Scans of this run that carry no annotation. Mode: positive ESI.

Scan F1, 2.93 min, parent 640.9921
187.0154 14
212.9127 20
228.9780 31
229.9101 16
244.9297 13
253.0935 16
254.9144 20
255.9725 20
270.9292 16
288.9926 23
290.8841 13
312.9689 15
315.9286 29
336.9529 16
351.9455 24
368.0784 13
371.0824 15
383.8422 15
402.0634 13
434.9427 15
441.6921 15
452.9380 16
478.9629 21
494.7847 13
497.2946 18
501.9893 13
510.7615 16
518.0488 20
520.0083 26
540.0035 15
556.2054 16
561.1356 20
582.0221 26
595.9825 13
602.0276 100
604.0328 28

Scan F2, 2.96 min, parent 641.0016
145.0500 8
146.0925 8
201.1178 6
228.9080 5
237.0473 6
271.1502 6
293.0013 5
298.9867 6
303.8022 6
311.9434 6
313.9474 5
350.7787 8
363.7962 8
373.9659 5
399.0947 5
425.8592 5
451.2051 5
471.4938 6
477.9786 5
479.9862 6
506.1646 6
533.8020 6
537.9633 6
563.4306 6
567.9245 5
579.9760 5
583.0174 5
583.6951 5
600.7976 6
602.0225 43
604.0289 7
607.8453 6
619.0558 5
622.0317 12
632.0070 6
641.0013 100

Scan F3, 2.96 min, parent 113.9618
90.9473 74
100.9429 38
101.9413 5
113.9623 100

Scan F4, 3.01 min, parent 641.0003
115.9670 7
125.9617 8
140.1453 5
143.8825 5
148.1272 7
220.9131 5
237.0955 7
245.9184 5
254.9265 5
259.8824 8
268.3354 8
269.9423 6
291.1034 9
352.9492 7
358.9807 6
371.9423 5
377.8945 9
381.0113 8
413.9770 6
455.9784 5
460.9863 5
480.0084 7
518.0094 8
525.1088 6
530.1750 8
538.0098 9
542.0071 7
562.5445 6
572.3678 10
583.7242 5
599.9781 6
602.0240 17
603.0235 11
622.0199 5
630.9980 5
641.0047 100

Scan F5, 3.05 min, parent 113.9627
90.9483 42
100.9421 34
101.9397 5
113.9639 100

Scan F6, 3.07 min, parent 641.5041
80.9528 12
120.9786 13
121.9901 13
262.9102 19
266.8948 15
269.9136 13
269.9352 13
290.0004 12
295.9040 15
296.9290 16
308.8807 14
316.1509 17
328.8790 17
328.9410 12
331.2276 16
332.7381 13
335.9005 12
373.9571 13
375.9542 14
410.9861 15
455.9778 24
457.0246 16
461.9693 17
522.0014 26
538.1943 12
543.5770 17
552.4274 14
570.4510 18
598.0909 12
599.9538 16
599.9948 18
602.0168 100
603.0322 19
603.0690 13
630.4443 16
630.9935 23

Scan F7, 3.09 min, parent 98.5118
87.0032 100
96.0105 14
96.5157 13
97.0071 9
98.5124 31

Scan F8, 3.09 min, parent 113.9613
90.9483 38
91.9483 3
100.9434 20
113.9634 100

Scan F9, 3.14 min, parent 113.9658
90.9482 34
100.9436 40
108.9576 6
113.9637 100

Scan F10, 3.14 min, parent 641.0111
208.0251 7
217.8979 5
223.8975 6
229.9238 5
230.9703 5
250.0415 6
251.9070 5
268.9215 6
282.0005 6
290.9294 5
302.8074 5
309.9701 5
337.2432 5
338.2113 5
349.9232 6
351.9599 10
371.7844 5
381.1171 6
393.9719 11
398.9628 5
432.9352 5
435.9908 6
446.9509 6
453.9986 5
498.0004 6
499.0039 6
499.9963 5
521.1801 6
539.9968 11
580.0110 5
582.2702 5
602.0265 22
603.0271 10
637.9678 5
638.9830 6
641.0043 100

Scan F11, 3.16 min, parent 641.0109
144.9876 8
229.9079 8
268.9265 7
269.8746 9
287.9476 7
311.9521 8
316.9444 7
329.9550 12
353.9603 7
359.7879 12
363.1656 12
376.8885 9
412.3797 13
433.8411 8
438.1895 10
457.9633 7
459.9804 7
466.9206 7
509.7517 7
518.0030 7
537.8631 8
540.0099 11
558.0161 9
562.0035 7
562.5774 7
570.3694 7
583.0327 7
595.3516 11
597.9542 8
602.0239 66
603.0207 11
619.9575 9
622.0085 17
630.9897 7
637.6367 13
641.0025 100

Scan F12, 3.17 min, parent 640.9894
162.9975 21
168.0021 15
182.9725 14
191.9525 17
205.0233 14
208.9805 21
238.8860 14
269.9067 26
274.9210 23
290.9225 16
296.9621 16
322.9461 15
327.3021 22
393.0411 20
393.9661 15
454.5039 29
456.9728 17
464.9835 17
481.2200 16
486.9472 19
487.5688 15
496.8089 16
497.9199 21
539.9756 15
542.0079 21
552.9307 16
559.0314 22
561.9960 21
577.7331 20
582.0151 26
584.0211 17
592.6091 17
597.8723 16
602.0232 100
631.0092 16
637.9111 18

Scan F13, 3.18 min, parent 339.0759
108.0337 6
126.0544 6
130.9661 5
133.9680 4
140.0470 5
148.0493 10
155.0611 4
156.0755 21
156.0962 7
181.8208 8
192.9873 4
236.0252 7
238.8672 4
257.8691 4
294.0117 4
295.1966 5
295.9387 5
303.0741 4
331.1562 7
331.2125 6
337.1042 44
337.1936 7
337.2271 5
339.0747 100

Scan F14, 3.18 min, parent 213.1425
90.9007 5
125.9828 4
129.9341 10
131.0218 6
131.9284 18
136.0754 7
143.9967 6
146.0374 4
149.9388 9
163.1103 6
170.9720 4
172.9540 11
177.0656 11
179.0983 5
180.0928 6
183.9910 4
186.9293 7
195.1202 6
197.1102 6
213.1418 100

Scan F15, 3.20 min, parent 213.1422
111.0356 6
125.9965 11
129.0469 17
131.9330 14
131.9816 9
133.0660 9
142.9666 7
149.9426 7
170.9081 4
170.9731 6
172.9555 5
179.1055 6
195.1352 4
202.0202 9
213.1437 100

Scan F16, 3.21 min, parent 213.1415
84.9600 6
93.0729 8
111.0437 8
123.0821 11
125.9884 18
127.0245 8
129.0478 7
129.9745 7
130.0506 7
131.9287 25
143.0027 6
144.0015 5
147.0717 7
149.9415 28
150.9617 6
152.9331 5
158.0277 5
159.0075 7
165.0058 5
170.9872 10
172.9538 13
179.0889 15
189.1279 6
190.9660 5
191.0109 5
195.1319 19
197.1186 7
207.9294 7
211.1458 7
213.1408 100

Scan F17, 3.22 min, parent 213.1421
84.9577 20
112.0300 8
113.0158 9
113.9652 6
118.9117 7
120.0906 7
125.9837 17
127.0333 7
129.0532 7
131.0513 6
131.9312 20
145.0418 10
146.0466 5
149.9441 13
150.9528 5
152.9220 6
167.1173 7
173.9391 6
178.0539 7
182.9878 6
183.8867 5
186.9501 8
190.9956 9
191.9520 6
191.9768 8
195.1268 17
195.1725 9
195.9171 5
196.1356 10
197.0945 8
202.0158 6
207.1418 10
213.1425 100

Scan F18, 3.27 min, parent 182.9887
80.9951 3
86.9535 3
89.9451 6
90.9469 6
97.9686 26
99.9447 3
100.9422 12
107.9515 3
111.9429 4
112.9544 11
113.9639 22
114.9369 5
116.9397 3
117.9593 3
118.9453 2
125.0574 3
125.9447 4
128.9327 4
129.9572 3
130.9658 8
131.9653 3
133.9521 2
136.9518 5
140.9604 3
141.9562 100
142.9407 5
142.9657 6
148.9758 8
155.9716 3
156.0039 3
158.9707 4
159.9686 91
160.9707 7
169.9385 3
177.9757 5
180.9236 3

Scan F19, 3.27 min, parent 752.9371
129.0525 11
130.1546 9
165.9525 10
227.9234 9
311.9369 11
329.8557 8
335.9355 10
355.8399 11
366.8732 9
386.8668 9
392.9574 11
393.9701 14
446.9349 10
455.9789 15
465.8947 9
500.9816 14
503.7126 8
515.9901 8
540.0060 12
540.9945 8
602.0199 20
614.4589 8
614.7568 8
622.0370 10
631.8786 9
677.9999 16
689.9227 9
709.9155 11
711.9307 30
713.9513 9
729.9321 100
730.9409 17
730.9813 17
731.8530 9
731.9243 15
749.9480 15

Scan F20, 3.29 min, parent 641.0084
133.9700 6
188.0404 5
212.9034 11
230.9677 6
276.0627 6
290.8752 8
293.0595 5
295.1629 9
318.8871 6
330.0268 6
331.9344 6
338.9787 9
355.1654 5
387.9781 6
416.9536 5
435.6573 7
437.9554 8
452.9715 6
461.1358 8
470.0289 5
490.3398 6
515.4854 7
518.3492 9
536.9451 6
540.8795 7
548.6711 6
579.2637 6
600.9860 6
601.0682 7
601.7458 6
602.0228 55
603.0215 9
604.0211 7
617.9142 5
639.4508 10
641.0010 100

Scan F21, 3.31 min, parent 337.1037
85.1026 9
149.9421 7
165.0342 7
166.9968 9
213.0169 5
219.8708 13
223.0157 6
223.7950 6
234.9383 5
252.2106 6
255.0530 5
255.8669 6
266.8570 6
267.0550 4
278.8797 7
284.7670 6
294.0392 5
295.1819 7
307.2552 5
313.0056 5
317.0456 5
331.2166 5
337.1062 100

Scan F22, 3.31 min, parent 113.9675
90.9478 74
100.9428 38
108.9587 20
113.9637 100

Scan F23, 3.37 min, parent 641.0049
188.9664 8
200.1184 9
200.9883 8
229.9377 8
230.8998 8
255.0478 8
258.8267 10
269.9790 8
282.1215 9
289.0513 8
311.0009 7
339.9444 8
347.8525 9
349.0007 7
373.9656 8
393.9535 8
399.8489 9
433.1460 11
443.1557 12
455.9805 14
515.1348 8
518.0042 10
559.3141 9
562.0043 16
571.0244 8
579.3195 9
582.0419 13
583.2048 9
602.0154 45
603.0150 7
604.0485 8
615.9515 10
617.1025 10
617.9601 8
623.0181 12
640.9970 100

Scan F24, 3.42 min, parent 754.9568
98.0641 7
204.9838 11
254.9259 8
265.9458 8
315.1167 12
346.9020 7
379.0112 9
403.6525 8
434.0063 9
451.8124 8
475.9988 8
540.0121 12
562.0061 11
590.7933 8
602.0195 22
622.0219 12
631.8961 9
663.9558 8
674.9104 7
675.9669 7
689.9084 10
695.8821 7
706.0066 8
709.8874 9
709.9453 11
711.9231 24
712.9220 11
713.0106 7
727.9449 17
729.9349 100
730.8616 8
730.9323 36
731.9407 51
733.9417 13
747.9305 12
752.9457 9

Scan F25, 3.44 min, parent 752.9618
129.0537 14
166.9514 7
191.0031 7
262.9978 9
290.9228 8
336.9355 9
345.9706 7
375.0675 8
396.9660 7
477.9877 14
502.0509 7
512.8651 7
520.0008 9
539.9448 8
540.0035 13
567.9360 7
596.2930 9
602.0230 18
604.9233 9
622.0541 10
642.7195 9
657.7161 10
678.0091 9
689.9167 9
691.9164 8
693.9222 8
702.0170 7
709.9204 14
711.9340 10
727.9363 10
729.9334 100
730.9385 10
731.9305 50
732.0243 7
738.5010 10
747.9501 8

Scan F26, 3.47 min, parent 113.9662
90.9466 31
100.9453 23
108.9565 4
113.9634 100

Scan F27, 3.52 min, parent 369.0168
120.9742 52
125.9517 72
128.9594 61
129.0542 74
133.9687 46
147.0658 43
187.0081 48
196.9251 61
207.0827 57
212.9172 72
225.9324 52
229.9188 96
233.9079 43
246.9217 85
250.9375 70
288.8569 80
303.1605 59
307.9934 54
316.3704 83
322.9619 46
328.1380 48
338.9960 54
340.2169 59
348.3846 57
348.9981 100
349.1164 46
355.9449 52
358.0049 52

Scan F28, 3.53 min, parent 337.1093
119.0184 9
172.9526 7
190.9619 7
204.0593 8
219.0887 6
228.9752 8
247.0691 7
250.1836 11
251.9255 7
252.8551 6
272.1561 9
288.8871 8
297.0500 12
311.0152 11
337.1058 100

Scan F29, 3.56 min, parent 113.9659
90.9468 58
100.9428 31
101.9444 4
108.9581 10
113.9630 100

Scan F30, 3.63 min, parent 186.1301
75.0235 10
89.0417 7
99.0576 5
107.0517 14
114.9613 6
115.9498 6
115.9650 5
116.9512 5
117.9776 13
125.9860 5
126.9602 6
127.0689 7
127.0946 46
128.0460 5
128.9509 12
132.9679 13
133.9798 7
135.9284 8
143.9599 6
144.0673 7
144.9566 6
145.1037 39
145.9289 5
145.9516 12
146.1022 9
146.9551 5
155.9611 7
161.9688 10
162.1004 7
163.0927 11
163.1140 100
163.9408 5
164.1126 13
178.9617 7
179.9486 6
181.1264 38

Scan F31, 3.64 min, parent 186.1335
89.0392 10
114.9560 6
115.9663 10
117.9445 5
117.9774 4
118.9445 5
127.0965 15
127.9742 4
128.0979 3
132.9561 5
135.0942 4
137.9726 5
140.0560 8
140.9943 8
143.9928 5
144.9946 4
145.1019 18
146.1004 6
146.9597 3
156.0226 5
159.9673 12
160.0430 6
161.9677 9
162.9643 6
162.9806 6
163.1136 100
163.9392 4
164.1183 6
165.0635 5
165.1062 3
179.9523 4
179.9824 4
181.1237 12
181.9730 5
183.1284 5
186.1346 6

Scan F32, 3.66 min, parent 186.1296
75.0247 16
77.0057 7
86.9551 10
89.9381 6
92.9491 6
99.0629 8
114.9570 6
115.9643 8
117.9545 6
117.9767 8
118.9673 6
126.9628 9
127.0933 54
127.9644 6
128.9478 6
129.9379 8
132.9691 9
141.9933 7
143.1004 7
145.1043 27
145.9586 10
146.9729 6
148.9601 23
149.9689 7
157.9699 6
161.9615 6
163.1134 100
163.9681 14
181.1251 7
182.8851 7
186.1278 9

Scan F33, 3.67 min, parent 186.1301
75.0278 7
83.0826 4
84.9551 3
89.0427 3
99.0602 4
99.9889 4
103.0563 10
114.9574 9
118.0741 5
118.9919 4
121.0673 3
122.9077 3
127.0897 6
127.9726 3
128.9641 3
130.9581 4
136.9551 4
140.9511 5
143.9587 7
144.0032 4
144.9630 3
145.1033 15
145.9297 12
150.9675 6
153.9148 3
154.9910 4
155.9374 3
156.9598 3
161.9719 14
163.1158 100
164.0918 4
169.9292 5
173.9519 6
181.1417 5
182.1250 7
186.1340 7

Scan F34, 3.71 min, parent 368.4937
109.0601 43
123.9947 53
147.0746 47
191.9564 51
209.0768 47
216.9324 49
220.0731 55
233.1873 40
240.1191 79
244.8342 43
270.9392 40
289.8973 42
294.9365 47
297.8506 42
308.2938 64
313.8946 55
313.9409 53
316.9677 55
318.9948 43
319.2272 58
319.9810 53
324.2073 42
328.8734 60
329.1926 42
331.2013 40
338.1617 74
338.9967 57
348.7145 53
356.9948 45
360.0034 70
366.1453 100
366.1815 49

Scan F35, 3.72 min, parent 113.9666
90.9484 53
91.9482 4
91.9663 3
100.9432 34
108.9594 5
113.9627 100

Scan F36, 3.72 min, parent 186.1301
75.0253 11
85.0599 7
89.9401 4
100.0684 7
102.9289 4
112.0737 3
114.9566 12
115.0556 4
116.9510 4
116.9752 5
117.9615 4
119.9841 5
121.0678 4
125.9827 6
127.0709 4
127.0932 14
128.0906 5
128.9464 5
129.9662 4
132.9632 3
143.9589 17
144.9637 3
145.1038 22
145.9311 4
146.1027 9
157.9893 6
161.0872 5
162.9397 4
162.9859 4
163.0896 5
163.1162 100
164.1152 14
165.1060 5
169.1216 5
180.9789 5
181.1267 27

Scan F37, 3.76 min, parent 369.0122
115.9525 82
131.9943 58
163.0843 58
165.9451 91
167.9270 73
187.9437 85
189.0101 100
191.9603 58
212.9083 73
213.1611 76
229.9222 70
232.9352 76
259.1243 79
261.0083 64
266.1562 64
267.9978 88
282.8357 64
298.9256 61
305.2208 70
307.0035 91
307.9756 73
308.0244 64
317.1530 61
327.1671 88
333.1087 82
338.9903 82
348.9817 64
351.9356 64
352.0265 70
353.1824 91
356.9952 67
357.9449 58
359.2480 70
364.7519 73

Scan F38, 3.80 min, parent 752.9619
129.0486 7
162.9240 7
228.9918 10
229.9841 6
261.2591 6
326.9664 7
335.1241 6
371.9426 6
423.8683 8
427.9939 6
478.3205 6
499.9837 7
520.0024 14
538.0092 6
539.9841 13
540.0068 12
541.0004 11
561.9926 6
587.0909 9
596.8397 8
602.0177 16
622.0276 11
662.3737 7
684.6735 6
706.0135 7
706.9315 8
709.9540 10
711.9321 18
712.3676 7
729.8846 8
729.9348 100
730.9344 18
730.9835 9
731.9340 17
741.9020 8
747.9467 6

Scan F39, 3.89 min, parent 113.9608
79.0553 3
88.0037 3
90.9490 58
100.9427 20
108.9567 2
113.9632 100

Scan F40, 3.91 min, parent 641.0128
91.0566 28
102.0549 32
115.9587 28
168.9512 22
185.0495 23
247.9271 28
256.0455 28
259.8186 31
287.8426 20
289.1024 28
308.9256 30
317.9284 20
328.8563 29
329.9679 33
331.7546 31
333.9438 24
389.0557 27
393.9539 28
400.9568 23
414.9559 23
416.9605 26
430.9212 27
453.9946 32
454.2488 21
473.9907 22
499.9822 36
518.0051 49
521.9954 23
537.9987 23
556.0100 29
558.9213 23
582.0209 37
599.1429 21
602.0148 60
615.1605 33
641.0063 100
